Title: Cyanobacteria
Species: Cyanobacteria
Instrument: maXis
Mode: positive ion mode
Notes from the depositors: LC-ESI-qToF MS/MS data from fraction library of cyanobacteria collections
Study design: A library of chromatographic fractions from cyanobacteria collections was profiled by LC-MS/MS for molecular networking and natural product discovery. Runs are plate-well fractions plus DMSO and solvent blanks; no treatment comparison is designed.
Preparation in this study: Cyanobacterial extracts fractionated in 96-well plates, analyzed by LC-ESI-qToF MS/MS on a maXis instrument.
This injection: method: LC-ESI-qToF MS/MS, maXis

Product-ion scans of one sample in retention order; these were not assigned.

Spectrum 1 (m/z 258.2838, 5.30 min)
256.304 47
256.262 100
256.170 48
250.953 61
239.150 64
227.056 47
221.150 49
215.203 55
207.171 67
203.050 49
196.995 55
191.991 60
187.162 65
157.039 59
149.128 46
143.881 47
135.118 52
134.980 53
131.949 53
129.089 65
124.120 56
84.052 49

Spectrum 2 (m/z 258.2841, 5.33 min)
256.262 80
256.144 71
249.043 69
240.267 65
220.985 85
220.937 69
206.965 84
200.928 89
181.155 80
165.124 75
150.954 65
137.090 80
134.945 71
126.146 71
123.115 82
120.921 100

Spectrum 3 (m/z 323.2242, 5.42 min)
321.210 100
321.183 62
321.133 45
282.907 55
277.201 60
267.271 46
259.166 55
255.053 50
219.166 61
195.952 59
184.879 50
177.165 55
167.916 71
160.104 54
130.051 48
101.003 62
93.020 53
84.991 51

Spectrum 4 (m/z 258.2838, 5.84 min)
256.303 93
256.264 64
256.150 80
240.259 67
230.049 100
214.791 80
189.164 75
188.920 74
187.102 61
170.105 69
169.102 57
167.921 66
147.073 74
140.143 90
137.092 57
128.147 70
125.951 100
111.083 57

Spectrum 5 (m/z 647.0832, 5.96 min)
645.421 59
598.795 55
591.012 68
584.355 55
567.059 92
553.819 55
551.938 56
511.791 69
450.010 55
422.862 64
406.200 59
356.895 57
353.930 71
333.203 60
332.216 61
326.167 61
322.218 67
307.168 55
288.924 100
263.142 57
249.115 67
135.007 81

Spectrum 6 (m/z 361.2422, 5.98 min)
359.217 100
359.083 6
358.224 5
345.240 6
341.925 5
321.037 5
314.223 6
312.965 5
309.170 7
289.900 8
285.172 6
280.896 5
269.077 7
242.215 5
237.990 6
226.956 6
223.127 6
204.898 9
192.123 9
188.103 5
163.067 7
158.991 6

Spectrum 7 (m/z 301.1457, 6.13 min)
299.307 92
299.166 63
285.272 83
285.232 68
285.173 73
283.205 86
281.209 76
263.168 71
261.784 81
260.164 68
259.122 67
245.081 68
241.160 73
240.978 70
221.145 81
205.151 62
199.152 70
176.006 100
167.143 71
163.143 71
163.074 79
162.968 84

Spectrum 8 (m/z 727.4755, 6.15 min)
724.512 100
723.504 45
692.437 39
671.285 33
658.256 33
648.741 32
647.915 31
641.344 48
601.774 29
600.822 30
557.388 38
477.915 41
463.155 38
452.504 29
447.901 35
362.924 35
362.022 29
327.232 32
293.209 61
265.952 35
201.075 33
182.067 34

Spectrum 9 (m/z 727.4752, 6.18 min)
725.531 63
724.502 83
723.517 100
671.239 63
660.751 62
645.006 65
640.757 68
624.334 71
612.253 65
577.026 60
525.843 69
504.866 66
449.829 63
325.079 83
324.190 69
301.169 58
291.131 62
259.010 86
226.951 71
202.075 83
174.032 72
134.015 72

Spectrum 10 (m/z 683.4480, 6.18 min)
674.833 56
662.442 79
618.246 81
617.826 58
598.322 56
597.329 56
581.831 76
567.599 86
530.367 61
486.864 56
461.166 68
412.902 74
405.282 84
403.233 71
402.230 71
347.178 81
337.164 73
313.271 65
297.193 56
230.113 100
199.085 69
194.936 66

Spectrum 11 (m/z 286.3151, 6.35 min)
284.348 33
284.290 100
284.166 56
268.124 36
262.861 36
245.045 33
245.017 40
189.155 45
187.170 49
177.003 38
163.141 33
155.139 34
122.092 40

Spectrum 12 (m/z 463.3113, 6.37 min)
429.163 70
422.317 63
422.140 62
421.189 70
402.182 53
389.208 55
387.870 55
384.940 53
376.892 100
350.881 59
333.181 53
320.135 55
315.179 62
311.856 60
215.089 64
211.065 64
199.093 70
186.080 64
184.101 60
166.087 73
145.012 62
131.045 52
